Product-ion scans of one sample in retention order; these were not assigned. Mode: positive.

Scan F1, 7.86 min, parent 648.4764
99.0743 5
108.0876 5
117.0927 5
166.1309 8
173.1141 3
175.1320 11
184.8907 8
215.9705 3
226.9524 7
233.1734 5
278.9928 6
291.7136 3
335.1341 3
337.1046 100
338.1085 15
559.4189 3
586.4158 4
645.3843 5
645.4988 3
645.6732 3
646.4297 4
646.4921 4

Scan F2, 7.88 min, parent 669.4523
115.0755 10
117.0905 4
157.1213 5
175.1367 11
186.1214 12
215.1450 5
216.9170 5
226.9517 15
244.1675 10
250.1614 5
325.1991 9
366.1490 5
371.2359 5
389.2425 4
407.2031 10
659.4534 5
666.4688 5
666.7219 7
666.9674 9
667.3881 7
667.4667 6
669.4497 100

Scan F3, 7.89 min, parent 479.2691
113.0571 8
134.1046 6
139.0693 9
179.0690 6
205.1074 6
218.9185 9
227.0510 5
231.0643 8
249.1404 6
342.8647 7
352.8002 5
369.2845 6
452.2135 6
460.2629 6
476.4202 8
476.7886 5
476.8140 5
477.3354 12
479.2664 100

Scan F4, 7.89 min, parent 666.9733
99.0791 55
158.9632 52
175.1351 33
181.0978 33
186.1216 36
226.9540 100
244.1658 56
273.1823 63
331.7372 33
337.1076 65
357.2573 40
365.0942 39
365.1371 64
447.2980 57
505.3199 52
530.0857 47
625.3538 32
658.9229 32
663.4631 43
663.9442 54
664.4609 63
665.4377 73

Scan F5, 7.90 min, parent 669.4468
115.0739 4
185.0865 3
186.1323 4
215.1253 5
215.1442 6
226.9505 5
244.1653 3
271.1536 3
273.1861 5
325.2041 6
365.1415 4
407.2106 5
617.3059 3
633.4107 6
634.0991 3
658.4563 3
666.4822 3
667.4179 3
667.4624 5
667.5320 6
667.8947 4
669.4487 100

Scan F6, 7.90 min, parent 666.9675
115.0764 79
135.0813 25
158.9648 33
215.1493 34
226.9523 34
235.1634 23
325.1973 27
329.2487 23
357.2647 53
360.7563 24
365.1347 100
420.9440 28
447.2955 33
475.2112 26
503.2953 25
561.3585 31
563.3767 34
658.4722 25
659.4627 28
663.4394 77
663.9606 34
665.4327 61

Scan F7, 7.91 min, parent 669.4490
90.0578 2
101.0982 4
158.9648 2
226.9309 2
226.9522 3
244.1643 3
289.9850 2
325.1979 5
358.2605 2
365.1354 3
407.1980 4
599.3351 2
639.9078 2
641.1566 2
659.9620 2
666.4345 3
666.9221 2
667.0869 3
667.3813 3
667.4557 6
667.5203 2
669.4471 100

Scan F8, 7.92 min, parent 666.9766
115.0728 45
117.0894 58
185.1149 53
311.1837 71
357.2624 50
365.1368 91
389.2544 39
418.3060 45
435.1602 45
446.2814 41
504.2985 49
545.3752 45
561.3802 42
604.4387 45
634.9260 39
646.4671 44
661.4638 100
661.6310 41
663.4526 53
664.4575 95
665.3411 83
665.4299 94

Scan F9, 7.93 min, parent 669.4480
115.0751 3
117.0887 4
175.1365 2
185.1231 3
216.9289 2
233.1534 2
244.1669 3
273.1898 2
291.2214 3
313.1056 2
325.1957 5
365.1406 4
430.9262 2
488.9904 2
563.3750 2
620.4487 2
633.4212 2
659.9857 2
666.3837 2
666.9732 6
667.4702 6
669.4478 100

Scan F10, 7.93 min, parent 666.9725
87.0476 30
115.0779 28
117.0894 71
161.0176 34
163.1113 32
186.1302 34
226.9527 70
291.9354 37
311.2984 73
325.1973 41
365.1366 60
366.1481 28
432.2551 28
443.7660 32
479.2502 33
505.3252 35
543.7686 28
622.9666 28
663.4730 66
663.5430 38
663.9339 78
665.4317 100

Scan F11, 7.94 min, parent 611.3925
121.0976 9
132.9806 9
139.0064 10
158.1257 10
200.1227 10
200.9523 31
287.1916 10
336.9245 19
337.0992 12
345.1241 10
437.3797 11
472.8998 11
498.0793 8
575.8278 9
588.3828 16
588.8915 15
589.3821 10
609.2797 13
609.3419 13
609.4130 27
609.8821 16
611.3854 100

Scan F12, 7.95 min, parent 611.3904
87.0451 10
101.0610 3
155.0673 3
181.0727 3
184.8872 5
193.1552 3
200.1189 3
200.9533 9
216.9200 3
226.9019 3
337.1079 3
544.9197 4
586.6655 4
588.3787 7
600.1689 3
602.1955 3
603.4042 3
608.7908 3
608.9125 4
609.2953 6
609.3524 3
611.3882 100

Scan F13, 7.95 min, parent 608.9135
87.0439 87
101.0685 47
115.0772 51
158.9619 73
177.1131 60
233.0873 64
248.0700 53
255.1568 56
294.9417 65
336.9205 100
337.1024 78
388.8518 53
404.9192 67
492.8146 53
587.3796 62
588.3754 69
589.3957 60
604.5865 62
605.4033 76
605.9102 69
606.7318 69
608.9134 62

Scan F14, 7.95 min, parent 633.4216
90.9748 11
115.0799 9
217.0954 9
226.9565 18
228.9638 11
239.2222 12
270.9887 9
362.9249 17
384.2419 8
387.2303 17
394.2118 11
430.9109 10
432.2670 8
506.3777 8
566.8052 9
582.8415 11
627.5695 8
630.8726 11
631.3134 11
631.3919 21
631.4689 10
633.4232 100

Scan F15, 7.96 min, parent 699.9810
117.0902 4
157.1069 1
158.9641 2
198.1561 1
226.9509 4
273.1905 5
313.2009 2
325.2179 2
337.1101 4
338.1039 2
362.9311 3
430.9132 2
498.8911 2
563.3750 3
652.4041 2
696.9232 1
696.9996 4
697.4991 5
698.0054 4
698.1477 2
698.4649 4
699.9793 100

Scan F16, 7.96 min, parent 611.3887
87.0450 14
89.0589 4
100.0838 3
195.1027 3
200.9546 8
203.1235 3
222.1517 3
223.1166 3
248.1270 2
337.1056 8
404.9112 3
507.2573 5
588.3981 2
591.3705 3
608.0612 3
608.3658 4
608.8778 4
608.9156 6
609.0564 3
609.3372 6
609.4111 11
611.3904 100

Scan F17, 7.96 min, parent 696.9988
118.0977 24
175.1312 25
206.1556 22
215.1469 25
216.9204 32
226.9540 23
243.1270 15
271.1485 19
302.2024 18
311.2903 16
337.1042 31
338.1141 34
504.8496 15
524.8312 16
549.2113 23
626.3740 19
675.2891 18
680.4805 15
680.5374 19
688.4861 46
695.4547 15
697.0002 100

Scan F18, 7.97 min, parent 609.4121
87.0446 100
131.1009 45
135.0011 35
181.0807 33
200.9532 48
205.8352 34
226.9522 40
239.1683 34
258.1584 33
291.2326 51
337.1109 52
427.2284 34
573.7531 33
575.2904 38
575.3344 40
582.3727 32
588.3991 66
588.8891 49
589.4044 38
589.9054 39
593.0155 42
609.4170 44

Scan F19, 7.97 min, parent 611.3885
87.0443 13
144.9887 2
175.1283 3
179.1041 2
200.9472 2
225.7676 2
226.9542 2
229.1452 3
258.1656 3
297.0618 2
336.9202 3
337.1015 5
357.1948 2
371.2622 2
404.9102 2
588.3836 5
608.3778 4
608.4888 2
608.9116 5
609.3511 5
609.4144 10
611.3898 100

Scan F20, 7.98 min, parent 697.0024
117.0907 38
175.1289 40
213.1172 20
226.9512 49
244.1649 57
279.0953 25
285.8324 21
337.1054 100
338.1082 57
401.2292 26
447.2841 21
447.8051 20
459.3380 29
470.1192 22
550.2829 23
557.9144 22
621.4106 30
662.2869 22
688.4919 33
693.4764 19
695.4361 39
697.0063 70

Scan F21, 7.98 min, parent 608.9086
87.0453 93
117.0973 19
129.9552 20
158.9669 23
168.0749 24
173.0858 23
200.1232 32
200.9530 27
226.9572 20
229.1045 23
247.1691 20
261.1227 20
261.1714 24
264.9351 19
265.1400 29
515.3393 19
574.9028 39
588.3898 20
605.3871 34
606.3795 42
607.3732 35
608.9093 100

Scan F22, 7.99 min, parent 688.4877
81.0314 12
84.0631 10
101.0960 21
117.0911 100
118.0934 15
158.9643 10
175.1344 48
186.1223 68
215.1413 24
226.9470 10
233.1723 15
234.1808 12
244.1623 16
273.1798 13
291.2176 14
371.2386 10
389.2532 11
447.2963 19
505.3366 18
621.4188 15
685.4640 19
688.4882 20

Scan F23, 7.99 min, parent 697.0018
99.0820 23
117.0910 52
186.1250 28
226.9529 21
233.1739 19
244.1652 28
267.1210 22
273.1852 37
302.2139 25
337.1049 33
369.7610 16
371.2400 23
389.2614 25
454.0688 16
461.3343 15
661.9161 17
679.4606 24
688.9753 18
693.4697 19
694.4393 35
695.4432 17
696.9980 100

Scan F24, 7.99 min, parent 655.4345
90.9750 5
115.0764 4
181.1664 5
200.1146 5
226.9531 8
258.1754 5
261.1785 6
329.1983 4
337.0659 4
337.1077 46
338.1082 36
339.1076 5
463.2001 4
649.2864 4
652.0714 8
652.4180 6
652.4697 5
652.9513 6
653.0848 5
653.4556 6
653.5095 4
655.4351 100

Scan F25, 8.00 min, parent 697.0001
117.0907 39
175.1312 22
186.1260 25
216.9272 20
226.9488 17
233.1746 28
244.1708 37
273.1866 45
291.2133 22
389.2538 55
422.8943 16
447.2912 24
448.2970 18
505.3414 28
563.3773 29
603.4192 25
621.4235 30
633.2994 18
679.4482 19
680.4670 18
695.4503 20
696.9987 100

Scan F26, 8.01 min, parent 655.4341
80.9488 3
87.0477 8
90.9749 5
185.1160 4
200.1096 7
215.1460 3
226.9476 4
229.1430 5
322.8937 3
331.2051 3
337.1031 17
338.1043 22
339.1092 8
459.3118 3
632.4337 6
632.9333 4
652.0694 5
652.4036 20
652.7287 3
652.9500 8
653.4309 5
655.4319 100

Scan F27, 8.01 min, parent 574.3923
99.0827 7
108.9504 9
128.9558 15
145.0770 8
186.9104 11
186.9945 7
203.1263 7
261.1126 10
290.8667 8
336.9815 8
337.0969 16
370.0884 11
372.8086 7
392.9519 8
499.1413 7
532.5397 7
538.8116 11
571.3600 11
571.3958 9
571.8380 8
572.3751 13
574.3944 100

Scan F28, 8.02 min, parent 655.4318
80.9469 3
175.1302 3
185.8899 3
226.9481 6
244.1500 3
287.1936 3
337.1048 27
338.1114 27
339.1120 6
374.7470 3
409.2964 3
587.4132 3
626.3726 3
652.0691 5
652.2826 4
652.4161 4
652.7263 4
652.8679 3
653.1010 3
653.4290 5
653.4807 4
655.4288 100

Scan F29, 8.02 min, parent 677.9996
90.9778 5
115.0750 7
117.0897 10
137.1086 6
146.1143 7
175.1375 14
200.9463 8
204.1562 11
226.9487 11
233.1777 14
291.2180 8
309.2268 6
336.9238 4
337.1041 53
338.1130 7
365.0227 5
365.1337 100
366.1401 17
367.2730 7
653.4011 5
675.0703 5
676.4313 6

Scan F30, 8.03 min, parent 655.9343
111.0816 5
304.8552 5
313.2308 4
337.0682 6
337.0973 11
338.1077 9
339.1088 16
374.2603 4
429.2813 5
445.2774 5
510.7342 5
516.8882 4
603.4114 8
632.9563 7
652.4068 12
652.7512 9
652.9511 6
653.4127 4
653.4624 7
654.1916 4
654.4223 20
655.9354 100

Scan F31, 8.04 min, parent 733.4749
117.0905 9
140.0720 9
157.1058 11
184.0709 10
215.1533 17
226.9470 22
247.0923 9
273.1919 11
337.1000 13
389.2441 10
402.0947 8
545.3710 16
699.4236 12
699.4782 100
699.9806 43
700.4840 38
700.9631 13
701.4958 17
729.9973 11
731.4552 55
731.5316 15
731.7675 9

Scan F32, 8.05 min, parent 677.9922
87.0452 6
108.0848 17
117.0904 15
166.1280 6
175.1308 9
205.1575 6
225.8710 6
268.2235 8
281.2252 6
293.2010 7
297.2728 6
298.9182 7
337.1039 65
338.1073 16
365.0556 8
365.1356 100
366.1377 22
367.1281 6
541.3926 6
631.4050 6
676.2609 6
676.4800 6

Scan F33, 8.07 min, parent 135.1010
121.0898 22
135.1042 100

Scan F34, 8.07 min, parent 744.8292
81.0309 87
113.0813 64
159.1131 53
184.0698 58
200.9553 53
226.9476 64
233.9051 100
241.1721 70
248.1541 60
269.7685 85
276.9508 64
324.8182 68
337.1062 62
418.2843 58
525.3409 83
565.3812 57
574.4014 68
698.9630 58
706.3495 72
708.9634 68
740.9956 58
741.5249 60

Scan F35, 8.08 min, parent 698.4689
115.0786 4
117.0916 9
157.1196 4
158.9668 3
175.1338 5
215.1483 4
226.9516 4
244.1668 8
255.1563 6
273.1874 9
337.0991 7
367.7561 4
387.2431 3
389.2551 4
430.9084 5
447.2851 3
679.4617 4
689.4875 4
695.4600 5
695.9977 5
696.4941 12
698.4689 100

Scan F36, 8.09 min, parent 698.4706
115.0759 2
117.0907 5
158.9620 2
185.1160 3
214.1302 2
214.1453 2
215.1487 2
226.9493 4
231.1653 2
272.1822 3
302.2062 3
362.9118 2
422.8982 2
503.3134 4
680.9748 2
683.0578 2
688.4874 3
692.5906 2
695.4604 2
695.9776 2
696.4688 2
698.4692 100

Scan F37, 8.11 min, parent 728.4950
184.8899 9
200.0667 4
206.0738 5
215.1591 4
226.9494 4
233.1834 7
320.8610 4
415.1815 4
685.4404 4
692.4088 5
698.4604 6
699.4839 5
724.4766 8
724.9666 6
725.4908 7
725.8289 14
725.9785 10
726.0215 7
726.1597 10
726.4850 5
726.5240 5
728.5009 100

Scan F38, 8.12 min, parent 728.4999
117.0920 6
213.1057 3
252.8774 5
337.1111 4
442.2458 4
563.3781 3
694.7252 3
698.4659 3
718.4785 3
724.2495 2
724.4695 5
724.6059 11
724.9647 6
725.4892 3
725.6026 12
725.8186 5
725.9755 6
726.0198 8
726.1552 6
726.5254 3
726.6153 4
728.4976 100

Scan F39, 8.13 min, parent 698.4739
115.0731 3
133.0794 2
158.9689 2
177.1161 2
184.8917 4
185.1234 3
186.1216 2
272.1855 2
355.1363 2
355.2948 3
384.3319 9
503.3244 4
601.0019 2
648.4205 2
665.5950 4
679.4573 3
687.4930 2
695.4024 2
695.4687 2
695.9494 4
696.9011 2
698.4694 100

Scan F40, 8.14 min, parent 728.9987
99.0794 2
101.0936 3
117.0866 4
175.1344 2
186.1252 2
226.9506 2
302.2096 3
447.2902 3
522.8282 2
685.4420 5
698.4646 2
700.4724 2
718.5131 2
725.4924 9
725.6060 7
725.8427 3
726.0264 5
726.1451 3
726.5278 8
727.0204 4
727.4600 3
729.0015 100

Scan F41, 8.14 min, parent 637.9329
87.0457 41
102.0620 10
145.0881 12
158.9639 17
175.1355 19
184.8885 9
226.9511 32
229.1429 17
245.1591 14
261.1633 9
325.1991 34
337.1107 25
341.1382 14
362.9251 21
430.9131 24
534.5616 9
617.4104 26
617.9036 23
635.1435 13
635.4394 13
636.4215 10
637.9350 100

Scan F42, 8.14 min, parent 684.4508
80.9476 6
87.0415 9
101.0698 6
115.0780 10
137.1359 7
232.9735 6
244.1686 7
284.8235 9
301.1363 6
301.1880 7
316.1962 7
337.1021 6
364.9873 6
376.1534 6
446.2919 11
447.2847 6
452.2563 6
627.2594 7
681.5897 7
681.9902 11
682.4701 7
684.4559 100

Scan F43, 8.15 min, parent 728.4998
117.0909 4
175.1336 2
186.1248 2
215.1461 1
226.8835 1
233.1718 1
244.1642 1
389.2404 1
447.2919 1
710.3122 1
717.5079 2
718.0214 1
724.4857 1
724.6091 3
724.9673 2
725.4615 4
725.6080 3
725.8390 3
726.0216 5
726.2062 1
726.5247 3
728.4991 100

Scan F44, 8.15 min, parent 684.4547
80.9505 3
87.0439 8
157.1181 5
175.1269 3
177.1205 5
185.1070 5
221.1316 3
226.9524 4
229.1441 5
258.1673 4
364.8282 3
366.1353 8
367.1406 5
445.2782 4
611.3919 6
619.3992 4
661.4604 5
680.9462 8
681.4435 10
681.9870 7
682.4357 10
684.4559 100

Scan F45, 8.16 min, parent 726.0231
146.1158 8
175.1348 15
184.8873 11
215.1526 11
233.1666 11
244.1713 12
252.8770 9
313.2025 13
320.8631 11
360.2504 9
360.7140 8
505.3391 12
561.3737 8
621.4141 12
692.9095 9
718.0185 10
722.4686 12
723.3965 18
723.4707 14
723.6061 100
724.4732 63
726.0202 30

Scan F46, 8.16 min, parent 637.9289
87.0459 22
117.0875 24
158.9639 38
159.9677 14
200.9554 19
215.1468 15
222.1465 15
226.9512 100
229.1441 13
258.1685 34
308.2950 19
325.2000 29
335.3398 25
337.1039 80
345.2208 13
362.9273 17
430.9105 19
604.9090 14
618.4249 22
635.4671 24
636.4069 15
637.9316 65

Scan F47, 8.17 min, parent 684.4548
87.0430 10
115.0791 5
175.0412 3
175.1381 3
200.1168 3
226.9538 4
282.1565 3
329.2446 4
337.1055 3
367.1288 4
412.8541 4
447.2966 3
559.3128 4
661.4368 6
661.9458 4
662.4360 4
681.4411 9
681.9795 5
682.4727 5
682.6052 4
682.9523 3
684.4538 100

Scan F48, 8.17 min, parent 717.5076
115.0748 14
117.0922 100
149.1030 14
166.1319 14
175.1319 23
186.1254 34
215.1477 53
221.9268 12
226.9505 13
233.1726 30
244.1627 32
252.8779 13
255.1577 16
273.1866 36
291.2155 15
313.1957 25
371.2365 19
505.3309 13
563.3729 14
621.4154 15
680.4370 14
684.4642 22

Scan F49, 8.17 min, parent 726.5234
117.0929 54
175.1347 19
184.8880 24
186.1263 19
215.0620 15
215.1401 34
226.9539 16
233.1740 14
273.1851 31
389.2453 21
563.3734 27
621.3973 14
717.4557 16
721.0751 15
723.3998 26
723.4822 16
723.6115 55
724.4737 94
724.5753 16
724.6096 22
724.9650 100
726.5275 89

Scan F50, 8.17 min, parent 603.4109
157.1230 3
158.9673 4
175.0300 2
206.8678 3
226.9465 3
235.1672 4
332.9294 3
337.1077 3
365.1424 5
369.1050 3
439.4451 3
499.9129 3
534.0108 3
558.9928 3
579.2439 3
582.8718 3
597.0010 3
601.1198 4
601.3583 4
601.4083 3
601.4604 3
603.4108 100

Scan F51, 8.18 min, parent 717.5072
81.0310 8
87.0442 11
117.0907 100
118.0926 11
157.1242 14
175.1304 20
186.1218 36
197.1179 10
215.1446 36
233.1755 16
234.1757 10
244.1663 35
273.6966 14
302.2076 15
313.1939 10
331.2143 11
371.2443 9
389.2462 9
563.3722 9
621.4016 11
679.4527 12
717.5071 10

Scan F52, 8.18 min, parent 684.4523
87.0465 4
166.1252 2
184.8943 3
216.9258 3
226.9535 4
250.1789 3
313.2117 2
337.1044 3
366.0660 2
366.1378 6
381.3870 3
382.4033 4
645.6190 4
648.4783 3
661.9583 4
664.1409 3
680.4979 3
680.9348 11
681.4400 6
681.9667 4
682.4819 4
684.4548 100

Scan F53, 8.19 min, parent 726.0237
81.0314 11
117.0904 35
175.1363 22
176.1378 12
213.1093 11
291.2229 11
302.2064 10
337.1014 11
505.3298 18
563.3773 11
621.3323 15
621.4085 15
622.4351 13
679.4688 10
717.5029 12
717.9981 10
721.6075 16
723.4823 13
723.6239 17
724.3881 13
724.4630 61
726.0174 100

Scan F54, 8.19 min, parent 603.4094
87.0474 3
99.0776 6
151.9792 3
186.1205 4
200.9489 2
215.1678 2
233.0855 3
264.2191 4
293.1809 3
293.2064 4
323.3269 2
330.9858 3
337.0992 3
366.1413 3
409.2070 3
463.9873 3
536.9646 3
597.8807 3
600.9208 3
601.4443 7
601.8946 3
603.4083 100

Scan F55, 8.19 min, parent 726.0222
99.0816 13
101.0949 16
117.0912 36
175.1314 23
186.1270 14
215.1462 27
273.1875 54
302.2108 17
331.2278 17
337.1024 14
389.2499 24
445.2741 14
505.3557 13
563.3734 36
717.5116 17
718.0137 22
722.5046 14
723.4058 21
723.4827 21
723.6006 20
724.4713 83
726.0158 100

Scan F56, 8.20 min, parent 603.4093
80.9433 4
81.0313 3
90.9772 7
101.0662 4
180.1017 4
200.9550 2
203.0557 3
261.1177 5
264.1821 5
272.9297 5
273.2053 3
275.1192 3
295.1447 3
302.7008 3
365.1299 6
401.9103 4
470.9109 3
592.9186 3
601.4346 12
601.4770 8
601.5833 3
603.4083 100

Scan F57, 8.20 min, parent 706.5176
108.0860 14
115.0522 14
117.0902 38
158.9660 17
175.1320 36
176.1312 16
226.9556 38
233.1770 37
243.9544 15
262.1915 24
311.9283 13
365.1370 100
366.1408 27
430.8905 19
430.9150 26
702.9654 99
703.4568 32
703.5324 53
703.6249 90
703.9405 14
704.5259 29
704.6387 69

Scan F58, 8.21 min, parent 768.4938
161.0116 10
226.9503 29
271.1533 9
337.1032 15
342.2079 10
372.2172 9
430.9021 21
449.2036 9
465.3282 9
505.3278 13
634.1250 14
675.3950 11
729.4860 9
730.5157 14
744.8489 16
745.4449 11
765.0117 22
765.5222 52
766.0192 41
766.5258 36
766.5806 10
768.4952 100

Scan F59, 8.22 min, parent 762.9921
79.0675 11
160.0943 10
184.0702 34
184.8886 19
215.1440 8
226.9526 18
232.1346 9
280.1742 9
419.2242 9
545.3765 10
653.4150 9
663.1112 8
680.9593 12
720.6034 9
727.4913 12
727.9835 11
728.4999 100
729.0098 81
729.5071 39
729.9943 10
744.8434 16
760.5366 9

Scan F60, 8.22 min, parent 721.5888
81.0312 23
99.0792 9
117.0903 34
157.1019 11
175.1316 27
186.1237 34
206.1410 12
215.1478 38
226.9512 22
233.1746 9
244.1668 36
273.1823 9
389.2490 23
447.2943 27
505.3401 22
563.3803 16
565.3861 12
621.4183 16
622.4275 11
679.4589 18
719.4930 11
721.5878 100

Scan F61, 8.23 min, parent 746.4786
184.8914 9
226.9567 7
247.8269 6
268.9692 5
325.2202 6
345.2512 6
406.9679 6
430.9325 6
481.8255 6
505.3312 6
677.4234 6
680.4658 6
680.9490 7
714.7153 6
715.0547 6
743.2055 7
743.5135 13
743.8838 6
744.0039 9
744.5010 22
744.8492 100
746.4769 70

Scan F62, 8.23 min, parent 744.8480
101.0874 14
141.0900 14
244.1626 21
305.8763 14
323.7070 14
409.3645 16
470.8263 16
476.1364 14
540.8919 20
583.3766 14
596.4283 15
609.7875 18
612.9430 19
621.4257 16
672.8127 17
679.4438 21
701.4872 14
740.6205 19
742.4362 14
743.0012 17
743.1867 26
744.8477 100

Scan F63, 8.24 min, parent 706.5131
87.0450 21
99.0779 17
115.0785 18
117.0925 80
137.1102 16
158.9699 16
166.1284 18
175.1333 45
204.1559 24
226.9500 37
233.1756 64
234.1864 22
262.1995 21
362.9269 18
365.1364 100
430.9073 16
669.4119 24
702.9564 84
703.4516 48
703.5319 36
703.9499 32
704.5281 21

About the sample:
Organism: Homo sapiens
Instrument: maXis
Material: feces
Project: Danone fermentation study
